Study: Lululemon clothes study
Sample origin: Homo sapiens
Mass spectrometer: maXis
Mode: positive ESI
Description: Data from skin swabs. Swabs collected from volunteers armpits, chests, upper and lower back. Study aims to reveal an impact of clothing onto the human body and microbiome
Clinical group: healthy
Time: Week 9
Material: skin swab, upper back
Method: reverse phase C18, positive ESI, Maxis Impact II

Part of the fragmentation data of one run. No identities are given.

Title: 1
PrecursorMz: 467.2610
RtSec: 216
mz: [467.264,465.253,389.146,372.198,359.216,307.171,253.142,251.129,238.152,226.125,223.135,221.111,181.052,177.102,156.084,151.094,133.086,110.079]
I: [1.00,0.65,0.19,0.18,0.17,0.16,0.17,0.27,0.19,0.19,0.17,0.17,0.16,0.19,0.31,0.17,0.16,0.17]

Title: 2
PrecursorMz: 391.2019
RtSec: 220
mz: [389.249,373.184,353.129,300.103,277.146,277.085,258.138,251.131,245.137,227.123,217.098,194.090,190.118,189.114,165.118,125.097,120.029,83.075]
I: [0.86,1.00,0.61,0.64,0.74,0.47,0.82,0.53,0.58,0.82,0.56,0.55,0.47,0.76,0.48,0.88,0.47,0.45]

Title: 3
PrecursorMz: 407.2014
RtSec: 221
mz: [407.204,405.186,373.184,362.234,343.154,251.124,249.107,245.139,227.208,227.127,188.080,185.073,179.106,177.063,170.081,125.070,123.045,118.047]
I: [1.00,0.18,0.15,0.16,0.14,0.30,0.19,0.14,0.14,0.15,0.14,0.16,0.14,0.14,0.14,0.16,0.13,0.17]

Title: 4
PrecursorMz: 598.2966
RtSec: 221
mz: [598.298,596.325,568.305,516.209,409.685,393.226,386.130,346.208,251.105,241.077,184.170,184.073,183.134,181.050,155.148,155.106,133.082,123.061]
I: [0.29,0.13,0.12,0.12,0.12,0.12,0.12,0.20,0.11,0.11,0.15,1.00,0.11,0.13,0.11,0.11,0.11,0.11]

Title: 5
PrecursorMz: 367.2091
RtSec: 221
mz: [367.210,365.192,351.225,219.143,207.099,203.143,195.108,191.110,191.088,181.124,174.104,167.100,165.129,157.104,139.119,125.061,113.064,107.084]
I: [1.00,0.71,0.35,0.49,0.25,0.30,0.27,0.29,0.30,0.34,0.48,0.27,0.30,0.28,0.28,0.31,0.26,0.25]

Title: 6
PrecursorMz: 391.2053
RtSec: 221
mz: [391.209,389.334,389.250,359.212,245.138,241.130,227.134,217.137,189.110,185.061,181.046,164.056,157.099,143.093,130.052,105.066,101.063,97.099]
I: [1.00,0.18,0.47,0.21,0.38,0.17,0.45,0.27,0.17,0.16,0.21,0.18,0.19,0.20,0.17,0.17,0.19,0.19]

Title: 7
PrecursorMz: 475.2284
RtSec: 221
mz: [473.236,459.286,459.229,457.721,445.697,437.307,427.147,323.125,277.118,261.157,251.168,249.111,235.098,221.034,188.053,139.048,124.046,101.065]
I: [0.28,0.26,0.37,0.30,0.28,0.27,0.26,0.27,0.24,0.31,0.40,1.00,0.41,0.26,0.25,0.28,0.27,0.29]

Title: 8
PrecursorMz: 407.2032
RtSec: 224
mz: [407.207,405.228,373.187,331.092,271.163,248.127,235.135,224.093,213.112,211.096,207.136,196.123,185.172,181.052,175.086,157.111,155.083,99.047]
I: [1.00,0.44,0.32,0.25,0.25,0.31,0.30,0.24,0.28,0.23,0.23,0.25,0.34,0.27,0.25,0.44,0.26,0.28]

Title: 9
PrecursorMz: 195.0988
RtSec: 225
mz: [195.099,186.062,163.055,159.117,152.960,120.081,109.105,109.084,85.030]
I: [1.00,0.15,0.11,0.09,0.14,0.12,0.10,0.11,0.10]

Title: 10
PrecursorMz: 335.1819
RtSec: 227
mz: [335.183,325.205,319.162,291.193,251.162,251.112,245.083,229.124,222.079,217.134,208.135,181.086,176.075,167.064,123.034,111.082,97.064,95.044]
I: [1.00,0.18,0.18,0.19,0.17,0.23,0.18,0.18,0.16,0.17,0.16,0.27,0.35,0.16,0.18,0.19,0.16,0.19]

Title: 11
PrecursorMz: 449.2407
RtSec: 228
mz: [447.271,447.243,433.219,431.221,429.207,411.202,320.100,265.115,259.115,245.143,229.109,227.142,226.075,209.159,209.111,172.095,133.088,120.083]
I: [0.56,0.49,0.46,0.44,1.00,0.46,0.41,0.45,0.62,0.49,0.41,0.41,0.48,0.46,0.44,0.44,0.41,0.44]

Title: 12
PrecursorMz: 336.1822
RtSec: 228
mz: [336.181,318.197,304.077,301.184,278.144,275.203,266.105,257.118,257.096,253.050,222.074,219.181,200.095,183.105,176.073,169.078,99.044,95.052]
I: [1.00,0.34,0.36,0.44,0.34,0.32,0.32,0.30,0.40,0.31,0.31,0.62,0.35,0.29,0.35,0.31,0.32,0.36]

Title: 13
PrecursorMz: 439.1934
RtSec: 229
mz: [439.195,437.282,437.247,437.214,424.169,417.180,387.282,331.103,265.102,257.208,218.121,209.076,203.149,165.052,143.088,129.096,109.064,85.064]
I: [1.00,0.42,0.34,0.24,0.20,0.18,0.21,0.20,0.21,0.21,0.17,0.21,0.17,0.17,0.17,0.17,0.22,0.19]

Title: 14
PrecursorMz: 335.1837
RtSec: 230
mz: [335.183,333.165,292.200,280.167,277.147,237.152,237.115,181.090,176.074,175.118,171.119,165.004,153.130,131.069,126.104,119.043,102.093,99.048]
I: [1.00,0.16,0.09,0.15,0.12,0.09,0.09,0.10,0.15,0.10,0.15,0.14,0.11,0.09,0.09,0.10,0.10,0.10]

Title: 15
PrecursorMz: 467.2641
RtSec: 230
mz: [467.268,465.253,465.205,449.261,447.250,430.218,407.211,336.192,267.118,255.107,251.127,213.132,199.113,195.118,191.146,163.040,112.064,99.041]
I: [1.00,0.42,0.21,0.32,0.15,0.18,0.21,0.15,0.17,0.21,0.17,0.16,0.18,0.14,0.22,0.16,0.14,0.15]

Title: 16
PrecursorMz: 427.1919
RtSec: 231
mz: [427.196,425.221,329.099,275.113,267.113,253.106,248.120,225.091,223.131,191.108,191.067,184.071,173.097,159.120,139.077,125.055,109.101,97.066]
I: [1.00,0.29,0.14,0.15,0.15,0.28,0.16,0.15,0.21,0.21,0.14,0.22,0.15,0.14,0.14,0.14,0.14,0.14]

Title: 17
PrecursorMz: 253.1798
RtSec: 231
mz: [251.162,243.138,236.116,224.136,221.108,213.054,209.159,195.098,181.049,173.134,157.101,153.192,147.123,135.066,126.086,125.096,113.057,101.059]
I: [0.95,1.00,0.71,0.67,0.64,0.93,0.60,0.57,0.57,0.76,0.71,0.74,0.57,0.64,0.57,0.69,0.62,0.60]

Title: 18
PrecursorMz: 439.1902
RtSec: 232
mz: [439.192,437.288,437.250,421.188,419.284,419.253,339.182,311.163,310.071,303.136,267.115,256.141,243.157,239.121,231.049,195.065,184.038,173.131]
I: [0.93,1.00,0.63,0.28,0.42,0.29,0.28,0.28,0.32,0.34,0.32,0.30,0.30,0.30,0.37,0.51,0.30,0.34]

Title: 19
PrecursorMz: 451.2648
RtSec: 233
mz: [451.266,449.248,449.162,431.231,430.149,335.177,328.131,251.163,245.133,225.114,191.063,141.097,123.080,121.037,113.059,110.075,101.095,100.069]
I: [0.51,0.22,0.13,0.12,0.13,0.31,0.12,1.00,0.16,0.21,0.13,0.16,0.13,0.12,0.12,0.12,0.13,0.13]

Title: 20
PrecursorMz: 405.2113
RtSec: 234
mz: [389.205,387.203,385.219,355.215,311.219,245.141,243.119,227.128,217.106,203.151,203.129,199.146,199.096,175.099,171.096,139.078,125.103,124.088]
I: [0.32,0.93,0.25,0.25,0.26,0.92,0.43,1.00,0.34,0.24,0.24,0.23,0.30,0.24,0.36,0.31,0.24,0.24]

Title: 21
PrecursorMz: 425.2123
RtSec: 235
mz: [425.214,423.272,423.200,415.217,409.220,407.207,363.235,319.725,293.170,275.118,251.158,221.110,191.110,189.097,179.106,170.117,123.041,109.068]
I: [1.00,0.21,0.21,0.19,0.20,0.15,0.22,0.19,0.16,0.19,0.16,0.18,0.16,0.15,0.15,0.16,0.21,0.14]

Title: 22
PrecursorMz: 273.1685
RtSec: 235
mz: [273.170,257.175,256.189,254.112,230.053,226.212,221.152,221.119,217.136,190.142,189.108,183.102,181.126,176.110,153.093,137.106,109.103,97.101]
I: [1.00,0.17,0.24,0.25,0.20,0.42,0.27,0.23,0.27,0.23,0.20,0.23,0.29,0.25,0.23,0.24,0.23,0.23]

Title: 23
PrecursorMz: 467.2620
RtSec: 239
mz: [467.267,465.255,465.223,447.245,433.256,354.251,324.205,309.202,305.154,264.146,252.141,248.082,227.119,196.106,196.073,167.110,143.107,139.051]
I: [1.00,0.42,0.46,0.47,0.18,0.16,0.16,0.18,0.23,0.16,0.19,0.19,0.16,0.20,0.18,0.16,0.17,0.21]

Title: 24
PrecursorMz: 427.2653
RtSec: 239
mz: [427.268,425.271,411.206,411.145,393.226,391.203,379.103,371.257,357.222,315.188,299.685,260.170,241.118,207.136,183.098,181.127,155.101,122.066]
I: [1.00,0.20,0.18,0.16,0.21,0.19,0.18,0.18,0.16,0.16,0.23,0.16,0.16,0.16,0.15,0.18,0.20,0.17]

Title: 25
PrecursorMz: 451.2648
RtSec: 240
mz: [451.270,449.755,449.315,449.254,449.200,431.266,431.178,406.302,393.229,353.936,348.219,289.163,227.142,218.147,213.167,201.090,133.099,107.087]
I: [1.00,0.14,0.13,0.51,0.32,0.13,0.15,0.15,0.15,0.20,0.18,0.30,0.13,0.13,0.14,0.13,0.12,0.14]

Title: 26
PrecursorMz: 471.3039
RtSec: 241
mz: [471.307,469.290,469.240,452.264,451.265,437.303,385.109,371.218,370.425,294.144,293.167,285.118,261.106,217.145,202.107,184.176,149.030,113.062]
I: [1.00,0.27,0.26,0.22,0.26,0.21,0.23,0.54,0.21,0.21,0.24,0.22,0.30,0.21,0.56,0.24,0.22,0.20]

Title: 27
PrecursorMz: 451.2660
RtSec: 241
mz: [451.265,449.257,449.209,441.164,433.264,432.264,431.260,421.110,413.250,336.188,335.181,332.681,309.143,307.161,299.106,245.141,191.105,189.114]
I: [1.00,0.35,0.23,0.09,0.13,0.15,0.22,0.12,0.12,0.10,0.24,0.09,0.11,0.11,0.09,0.14,0.14,0.09]

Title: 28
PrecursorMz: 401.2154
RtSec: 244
mz: [401.218,383.201,367.210,319.099,301.093,283.114,229.092,227.131,213.110,212.162,189.112,175.100,157.085,139.080,139.049,135.082,111.084,97.100]
I: [1.00,0.09,0.07,0.08,0.06,0.06,0.09,0.12,0.15,0.09,0.13,0.14,0.09,0.06,0.06,0.06,0.13,0.16]

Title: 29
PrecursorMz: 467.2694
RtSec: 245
mz: [467.275,465.258,449.268,447.247,291.159,255.174,251.130,249.187,245.070,227.049,204.075,163.075,139.055,125.099,123.118,123.072,121.039,88.043]
I: [1.00,0.13,0.36,0.14,0.13,0.14,0.20,0.19,0.14,0.16,0.14,0.13,0.14,0.13,0.16,0.13,0.13,0.15]

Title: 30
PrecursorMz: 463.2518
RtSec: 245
mz: [463.257,461.239,447.241,445.239,344.994,275.152,261.113,256.170,214.136,195.143,189.109,173.116,157.086,137.104,133.024,122.071,109.062,104.107]
I: [0.73,0.73,0.76,1.00,0.57,0.78,0.83,0.57,0.60,0.63,0.62,0.78,0.57,0.62,0.62,0.57,0.68,0.59]

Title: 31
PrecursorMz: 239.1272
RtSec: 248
mz: [221.152,220.105,213.039,211.157,210.139,209.038,203.109,185.134,183.061,164.079,163.074,163.032,126.106,123.045,117.095,106.026,105.034,99.043]
I: [0.24,0.14,0.26,0.23,0.26,0.19,0.15,0.14,0.19,0.32,1.00,0.20,0.33,0.24,0.60,0.22,0.56,0.11]

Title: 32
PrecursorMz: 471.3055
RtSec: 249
mz: [471.304,469.250,465.560,453.242,448.151,346.193,339.189,337.105,298.133,240.132,237.124,200.058,176.115,175.107,163.116,159.117,123.041,102.094]
I: [1.00,0.29,0.20,0.20,0.19,0.20,0.16,0.16,0.16,0.19,0.28,0.20,0.21,0.16,0.16,0.16,0.16,0.19]

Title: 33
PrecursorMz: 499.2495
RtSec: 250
mz: [499.250,497.302,497.236,497.197,481.048,437.250,372.209,323.148,319.092,267.123,261.130,229.154,225.076,189.128,162.064,159.092,110.071,83.051]
I: [1.00,0.35,0.70,0.29,0.35,0.24,0.25,0.34,0.24,0.34,0.28,0.27,0.24,0.27,0.25,0.24,0.28,0.31]

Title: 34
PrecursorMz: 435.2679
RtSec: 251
mz: [435.272,433.240,417.258,403.189,375.212,326.215,319.153,234.134,233.157,227.124,221.114,197.137,193.126,176.115,173.102,159.084,133.102,121.096]
I: [1.00,0.24,0.25,0.24,0.23,0.23,0.23,0.21,0.29,0.21,0.23,0.21,0.24,0.27,0.23,0.22,0.23,0.21]

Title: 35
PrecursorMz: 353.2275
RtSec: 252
mz: [353.228,351.212,351.167,334.186,330.129,320.681,318.207,282.200,276.227,248.151,223.129,219.140,209.147,207.067,188.056,179.103,113.062,86.099]
I: [1.00,0.23,0.20,0.15,0.15,0.19,0.18,0.15,0.16,0.15,0.17,0.17,0.27,0.21,0.14,0.15,0.20,0.14]

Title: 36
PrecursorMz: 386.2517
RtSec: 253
mz: [386.255,379.188,377.170,368.238,322.273,278.216,268.194,264.955,254.093,233.160,222.103,219.086,213.129,203.109,177.123,163.110,107.047,97.107]
I: [1.00,0.23,0.20,0.41,0.20,0.20,0.19,0.20,0.23,0.19,0.19,0.25,0.25,0.22,0.19,0.19,0.20,0.21]

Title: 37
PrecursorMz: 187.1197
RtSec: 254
mz: [187.120,173.120,170.128,169.127,168.113,163.118,131.083,127.078,115.112,79.050]
I: [1.00,0.14,0.10,0.19,0.17,0.21,0.13,0.14,0.19,0.11]

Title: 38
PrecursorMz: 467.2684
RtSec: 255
mz: [465.247,465.202,464.272,451.264,450.270,449.263,447.199,441.176,331.142,307.112,193.062,189.114,183.099,167.108,167.089,155.110,149.105,113.055]
I: [0.57,0.66,0.31,0.43,0.39,1.00,0.36,0.33,0.31,0.44,0.40,0.32,0.37,0.32,0.36,0.34,0.35,0.41]

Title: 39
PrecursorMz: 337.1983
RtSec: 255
mz: [337.199,335.183,322.195,320.235,307.251,307.091,283.168,273.151,261.115,223.133,222.071,221.084,194.109,165.090,145.103,125.097,124.052,111.059]
I: [1.00,0.29,0.28,0.18,0.22,0.21,0.20,0.22,0.23,0.48,0.20,0.26,0.40,0.22,0.21,0.22,0.18,0.33]

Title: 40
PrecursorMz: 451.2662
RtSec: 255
mz: [451.261,449.250,433.263,431.246,375.191,351.146,348.197,333.168,277.082,243.126,229.136,227.130,203.109,193.124,145.106,137.059,121.042,93.071]
I: [1.00,0.37,0.16,0.18,0.22,0.11,0.15,0.21,0.12,0.14,0.13,0.13,0.14,0.12,0.16,0.12,0.16,0.25]

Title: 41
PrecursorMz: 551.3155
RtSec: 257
mz: [551.322,549.297,549.234,531.308,493.248,355.211,338.086,325.164,293.136,283.178,219.137,197.142,184.070,177.118,175.154,157.083,152.082,115.054]
I: [1.00,0.62,0.31,0.30,0.28,0.27,0.30,0.34,0.31,0.28,0.27,0.28,0.40,0.29,0.26,0.43,0.28,0.26]

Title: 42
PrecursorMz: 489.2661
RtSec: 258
mz: [487.177,472.262,471.262,387.152,317.132,301.165,295.196,291.047,246.150,245.142,227.128,189.111,181.065,174.994,135.120,133.085,125.097,124.070]
I: [0.32,0.34,0.99,0.20,0.19,0.49,0.22,0.20,0.22,1.00,0.79,0.34,0.20,0.20,0.21,0.18,0.24,0.19]

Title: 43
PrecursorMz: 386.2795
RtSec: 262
mz: [386.279,340.279,318.232,284.245,277.178,261.031,248.116,236.119,211.137,205.121,196.073,192.078,183.093,182.093,151.111,136.091,91.052,85.067]
I: [1.00,0.20,0.19,0.20,0.19,0.19,0.19,0.23,0.20,0.20,0.25,0.24,0.24,0.57,0.21,0.19,0.18,0.20]

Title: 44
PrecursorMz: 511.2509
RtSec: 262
mz: [511.252,509.278,509.237,495.321,491.292,424.234,348.996,330.252,330.183,323.153,298.095,285.169,267.121,191.108,156.087,141.082,137.057,125.100]
I: [1.00,0.13,0.13,0.09,0.13,0.10,0.08,0.09,0.08,0.13,0.09,0.10,0.24,0.09,0.09,0.11,0.08,0.08]

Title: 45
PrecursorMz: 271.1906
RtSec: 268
mz: [256.181,255.161,255.135,253.181,252.201,227.126,207.042,195.162,195.134,167.144,163.111,154.095,153.091,149.149,138.094,135.122,125.099,117.053]
I: [0.30,1.00,0.41,0.24,0.20,0.24,0.22,0.24,0.60,0.25,0.22,0.22,0.25,0.21,0.20,0.20,0.23,0.83]

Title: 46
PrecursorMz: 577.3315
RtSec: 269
mz: [577.333,575.316,573.777,557.314,487.319,437.254,405.190,401.219,371.180,369.249,329.188,301.077,271.163,259.170,245.139,239.176,221.078,85.063]
I: [1.00,0.83,0.32,0.31,0.31,0.32,0.42,0.30,0.32,0.32,0.30,0.57,0.33,0.32,0.31,0.41,0.36,0.29]

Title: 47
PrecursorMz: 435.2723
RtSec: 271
mz: [435.270,433.256,433.221,419.253,320.150,303.174,300.178,245.131,229.196,228.134,213.112,187.145,165.126,161.047,155.103,153.088,121.065,104.109]
I: [1.00,0.27,0.25,0.13,0.13,0.14,0.13,0.14,0.14,0.15,0.15,0.13,0.14,0.13,0.18,0.13,0.13,0.17]

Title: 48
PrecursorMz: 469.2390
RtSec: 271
mz: [469.240,467.261,455.304,423.204,387.724,371.249,359.140,317.182,310.236,284.167,258.118,225.104,213.109,206.114,197.109,149.070,138.101,107.050]
I: [1.00,0.19,0.09,0.09,0.12,0.08,0.10,0.08,0.08,0.08,0.09,0.10,0.08,0.09,0.09,0.08,0.08,0.08]

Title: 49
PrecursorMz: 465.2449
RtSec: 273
mz: [465.251,463.266,447.246,429.211,408.693,351.195,320.151,293.133,289.137,249.110,245.132,235.070,233.105,223.100,153.088,137.108,133.065,120.090]
I: [1.00,0.52,0.22,0.29,0.29,0.22,0.24,0.23,0.24,0.27,0.32,0.22,0.22,0.25,0.34,0.27,0.35,0.33]

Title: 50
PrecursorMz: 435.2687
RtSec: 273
mz: [435.270,433.254,409.140,397.276,358.250,356.157,292.731,247.139,245.140,235.107,229.145,211.165,209.159,185.131,181.078,180.115,148.086,96.091]
I: [1.00,0.44,0.20,0.21,0.18,0.19,0.20,0.22,0.25,0.21,0.19,0.18,0.18,0.19,0.18,0.21,0.18,0.18]

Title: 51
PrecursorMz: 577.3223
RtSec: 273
mz: [575.323,574.410,559.307,557.345,547.323,541.306,488.308,431.227,403.220,376.150,365.217,363.210,361.194,265.127,260.057,245.098,217.153,167.074]
I: [1.00,0.59,0.81,0.51,0.51,0.49,0.58,0.51,0.96,0.64,0.52,0.54,0.49,0.99,0.48,0.49,0.52,0.52]

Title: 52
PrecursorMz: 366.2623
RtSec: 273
mz: [366.262,364.274,351.258,348.254,347.207,292.220,264.133,240.147,234.024,212.130,174.089,173.112,171.101,159.084,156.034,149.047,130.047,97.103]
I: [1.00,0.23,0.19,0.51,0.22,0.20,0.21,0.21,0.20,0.19,0.24,0.19,0.21,0.21,0.19,0.22,0.19,0.20]

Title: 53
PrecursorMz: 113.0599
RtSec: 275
mz: [113.059,96.146,95.094]
I: [1.00,0.19,0.14]

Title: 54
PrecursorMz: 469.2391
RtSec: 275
mz: [469.239,467.268,467.231,451.230,407.185,309.153,267.161,238.121,228.103,225.102,223.140,223.060,186.113,155.103,149.057,127.080,121.104,97.064]
I: [1.00,0.34,0.23,0.24,0.16,0.25,0.27,0.17,0.19,0.16,0.17,0.18,0.16,0.17,0.16,0.19,0.17,0.30]

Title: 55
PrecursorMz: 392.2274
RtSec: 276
mz: [392.227,390.120,383.688,375.204,355.165,336.217,315.081,275.150,273.160,209.115,173.149,161.097,157.086,153.103,153.083,114.063,113.060,113.023]
I: [0.25,0.02,0.02,0.04,0.02,0.02,0.02,0.02,0.03,0.02,0.02,0.02,0.04,0.02,0.02,0.10,1.00,0.02]

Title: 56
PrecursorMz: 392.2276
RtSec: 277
mz: [392.226,390.233,375.192,373.226,355.251,335.187,301.103,279.163,275.162,269.130,227.111,189.040,175.107,173.117,151.111,127.114,114.067,113.060]
I: [0.18,0.06,0.06,0.09,0.06,0.05,0.06,0.06,0.05,0.06,0.06,0.06,0.05,0.05,0.05,0.06,0.08,1.00]

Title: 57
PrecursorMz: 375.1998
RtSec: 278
mz: [375.200,366.186,359.253,356.194,339.264,313.196,297.077,275.122,261.218,240.243,237.120,231.126,231.035,225.185,217.174,203.080,114.066,113.060]
I: [0.17,0.20,0.21,0.21,0.23,0.22,0.19,0.17,0.18,0.19,0.20,0.18,0.17,0.21,0.21,0.19,0.21,1.00]

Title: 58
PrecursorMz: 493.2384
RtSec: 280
mz: [493.242,491.272,477.319,465.770,461.269,335.181,334.212,305.140,271.167,267.125,251.118,249.108,245.137,228.100,191.096,189.128,175.017,155.070]
I: [1.00,0.09,0.04,0.04,0.03,0.03,0.03,0.15,0.04,0.05,0.03,0.13,0.06,0.03,0.03,0.03,0.03,0.03]

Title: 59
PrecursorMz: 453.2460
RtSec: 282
mz: [453.242,451.263,434.281,428.201,422.210,411.250,408.150,363.273,293.195,279.157,265.335,265.140,227.133,209.110,183.097,151.141,139.051,99.073]
I: [1.00,0.26,0.19,0.21,0.17,0.23,0.23,0.17,0.18,0.37,0.17,0.28,0.19,0.23,0.19,0.21,0.20,0.17]

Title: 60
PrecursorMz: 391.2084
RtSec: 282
mz: [391.212,389.222,361.147,355.286,278.087,275.151,265.147,247.151,247.123,245.164,239.093,224.094,191.039,167.069,154.152,141.125,139.051,95.090]
I: [1.00,0.15,0.18,0.15,0.19,0.15,0.15,0.15,0.22,0.15,0.17,0.15,0.14,0.14,0.14,0.15,0.15,0.19]

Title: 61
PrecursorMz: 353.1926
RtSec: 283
mz: [353.196,351.205,337.197,334.235,320.235,319.231,309.167,249.052,243.219,203.177,200.053,167.110,166.074,123.114,121.065,110.083,107.084,95.086]
I: [1.00,0.28,0.15,0.30,0.19,0.16,0.14,0.14,0.22,0.17,0.19,0.15,0.17,0.18,0.14,0.18,0.17,0.16]

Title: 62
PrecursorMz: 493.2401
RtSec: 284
mz: [493.240,491.299,478.279,472.305,385.129,375.328,370.237,345.160,296.104,285.101,275.205,267.093,249.144,217.111,175.062,143.105,137.057,101.059]
I: [1.00,0.06,0.04,0.04,0.05,0.04,0.05,0.04,0.05,0.05,0.05,0.05,0.05,0.05,0.04,0.06,0.04,0.04]

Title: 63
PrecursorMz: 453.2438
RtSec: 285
mz: [453.248,451.292,389.216,318.172,299.220,273.181,267.164,262.169,260.176,229.118,195.120,191.146,189.051,179.112,165.075,133.095,113.093,99.043]
I: [1.00,0.27,0.16,0.11,0.11,0.11,0.11,0.11,0.13,0.12,0.11,0.11,0.11,0.12,0.12,0.12,0.11,0.11]

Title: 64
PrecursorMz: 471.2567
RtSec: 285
mz: [471.256,469.180,455.257,454.253,453.341,453.313,453.251,265.153,251.134,245.140,227.129,163.118,137.136,137.113,125.095,107.083,102.103,95.088]
I: [0.19,0.17,0.16,0.16,0.14,0.14,0.56,0.16,0.14,0.27,1.00,0.13,0.26,0.14,0.13,0.15,0.13,0.21]

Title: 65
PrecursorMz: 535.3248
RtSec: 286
mz: [535.321,533.422,533.300,517.311,447.283,393.220,377.185,369.192,332.169,269.262,219.125,217.195,192.108,184.073,177.137,163.114,159.102,141.095]
I: [1.00,0.27,0.96,0.31,0.25,0.26,0.30,0.28,0.25,0.27,0.25,0.25,0.27,0.27,0.28,0.30,0.25,0.26]

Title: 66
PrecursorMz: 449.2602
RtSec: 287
mz: [449.264,447.246,433.255,432.256,431.259,415.234,367.170,363.220,331.233,303.146,301.674,231.102,211.058,175.038,169.106,159.104,153.123,121.041]
I: [1.00,0.41,0.16,0.20,0.37,0.30,0.15,0.16,0.16,0.16,0.18,0.15,0.16,0.16,0.17,0.16,0.15,0.24]

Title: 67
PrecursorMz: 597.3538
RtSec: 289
mz: [597.360,595.342,595.302,595.268,588.805,561.335,353.234,319.149,270.161,245.223,228.061,218.091,209.156,197.086,193.126,185.147,95.088,93.070]
I: [1.00,0.71,0.27,0.24,0.20,0.21,0.21,0.20,0.22,0.20,0.21,0.22,0.19,0.19,0.18,0.18,0.20,0.35]

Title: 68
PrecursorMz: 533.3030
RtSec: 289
mz: [533.305,531.363,531.294,517.309,505.272,475.260,451.263,417.237,408.061,349.234,308.201,303.149,298.142,295.158,287.227,175.094,123.072,97.064]
I: [1.00,0.30,0.34,0.22,0.21,0.27,0.23,0.27,0.23,0.47,0.27,0.22,0.27,0.25,0.21,0.21,0.24,0.28]

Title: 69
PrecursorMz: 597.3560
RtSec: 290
mz: [597.359,595.349,581.287,565.361,437.257,409.260,391.208,353.229,283.155,267.124,261.119,245.077,227.135,201.212,184.206,167.085,121.065,111.082]
I: [1.00,0.30,0.13,0.14,0.17,0.24,0.12,0.36,0.14,0.18,0.12,0.14,0.14,0.14,0.12,0.12,0.12,0.14]

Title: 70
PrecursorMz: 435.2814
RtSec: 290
mz: [435.283,433.214,419.224,393.234,388.093,361.310,355.252,337.233,335.112,332.158,302.135,257.233,255.233,253.110,189.114,171.098,123.116,93.072]
I: [1.00,0.14,0.16,0.12,0.15,0.12,0.13,0.12,0.13,0.13,0.13,0.12,0.25,0.11,0.12,0.12,0.12,0.14]

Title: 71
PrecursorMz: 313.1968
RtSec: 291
mz: [313.197,295.232,294.185,280.259,279.193,270.266,268.269,268.227,267.197,247.164,221.191,193.134,164.114,151.077,149.061,107.045,95.088,94.075]
I: [1.00,0.45,0.17,0.38,0.19,0.16,0.18,0.22,0.19,0.19,0.21,0.23,0.16,0.21,0.36,0.19,0.17,0.19]

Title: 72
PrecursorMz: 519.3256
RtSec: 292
mz: [519.329,517.310,517.235,499.310,421.822,413.341,374.850,359.246,341.066,233.113,210.128,197.106,177.171,173.081,135.112,129.071,109.101,95.090]
I: [1.00,0.24,0.19,0.19,0.16,0.16,0.18,0.19,0.18,0.16,0.17,0.16,0.16,0.17,0.17,0.16,0.16,0.17]

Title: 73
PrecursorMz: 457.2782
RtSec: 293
mz: [457.283,440.328,439.269,438.270,414.183,310.240,299.179,292.132,283.086,279.204,227.126,185.085,167.113,157.101,133.104,128.113,95.088,93.070]
I: [0.66,0.28,1.00,0.36,0.28,0.26,0.28,0.30,0.30,0.27,0.45,0.28,0.28,0.34,0.25,0.28,0.27,0.34]

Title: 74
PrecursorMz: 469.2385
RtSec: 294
mz: [469.241,467.269,467.224,451.266,435.232,357.136,298.212,268.126,263.095,253.148,247.144,232.085,227.134,226.111,223.084,211.092,210.154,123.120]
I: [1.00,0.16,0.15,0.13,0.11,0.09,0.09,0.11,0.09,0.10,0.11,0.10,0.10,0.11,0.11,0.14,0.09,0.14]
